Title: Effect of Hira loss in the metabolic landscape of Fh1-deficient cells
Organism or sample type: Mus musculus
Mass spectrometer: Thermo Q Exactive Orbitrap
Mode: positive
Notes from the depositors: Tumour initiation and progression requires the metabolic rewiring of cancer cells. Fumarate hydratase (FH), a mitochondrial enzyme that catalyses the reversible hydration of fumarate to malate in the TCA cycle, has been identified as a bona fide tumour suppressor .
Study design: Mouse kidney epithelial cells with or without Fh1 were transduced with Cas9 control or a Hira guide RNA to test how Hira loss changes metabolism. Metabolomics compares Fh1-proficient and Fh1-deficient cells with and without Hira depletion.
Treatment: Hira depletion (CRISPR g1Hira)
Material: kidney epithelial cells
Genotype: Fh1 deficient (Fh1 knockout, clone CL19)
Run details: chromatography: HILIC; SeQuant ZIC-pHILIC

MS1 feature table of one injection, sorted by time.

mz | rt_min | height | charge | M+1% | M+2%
182.056 | 3.02 | 4.5e5 | - | - | -
305.251 | 3.02 | 3.8e5 | - | - | -
185.092 | 3.02 | 3.2e5 | - | - | -
275.103 | 3.02 | 3.2e5 | - | - | -
245.149 | 3.02 | 2.8e5 | - | - | -
162.112 | 3.02 | 2.2e5 | - | - | -
315.158 | 3.04 | 1.4e6 | 1 | 16 | -
162.076 | 3.04 | 8.0e5 | - | - | -
281.295 | 3.04 | 7.9e5 | 1 | 23 | -
138.066 | 3.04 | 5.8e5 | - | - | -
112.050 | 3.04 | 4.5e5 | - | - | -
236.073 | 3.04 | 3.6e5 | - | - | -
115.123 | 3.04 | 2.4e5 | - | - | -
197.128 | 3.04 | 2.3e5 | - | - | -
409.174 | 3.06 | 1.2e6 | 1 | 26 | -
258.108 | 3.06 | 6.0e5 | - | - | -
128.071 | 3.06 | 4.1e5 | - | - | -
180.077 | 3.06 | 3.1e5 | - | - | -
182.102 | 3.06 | 2.6e5 | - | - | -
146.081 | 3.08 | 1.7e6 | - | - | -
344.034 | 3.08 | 5.2e5 | - | - | -
111.117 | 3.08 | 4.3e5 | - | - | -
105.074 | 3.08 | 3.4e5 | - | - | -
205.118 | 3.10 | 2.7e5 | - | - | -
74.097 | 3.12 | 2.4e6 | - | - | -
79.021 | 3.12 | 2.1e6 | - | - | -
171.076 | 3.12 | 1.8e6 | 1 | 7 | -
86.060 | 3.12 | 1.2e6 | - | - | -
212.117 | 3.12 | 2.2e5 | - | - | -
246.144 | 3.14 | 3.4e5 | - | - | -
136.062 | 3.16 | 2.4e6 | - | - | -
215.139 | 3.16 | 9.7e5 | - | - | -
148.097 | 3.16 | 2.6e5 | - | - | -
347.149 | 3.16 | 2.1e5 | - | - | -
115.069 | 3.18 | 2.3e6 | - | - | -
212.087 | 3.18 | 1.1e6 | - | - | -
190.957 | 3.18 | 5.4e5 | - | - | -
132.102 | 3.20 | 2.1e6 | - | - | -
74.097 | 3.20 | 2.0e6 | - | - | -
138.055 | 3.20 | 2.2e5 | - | - | -
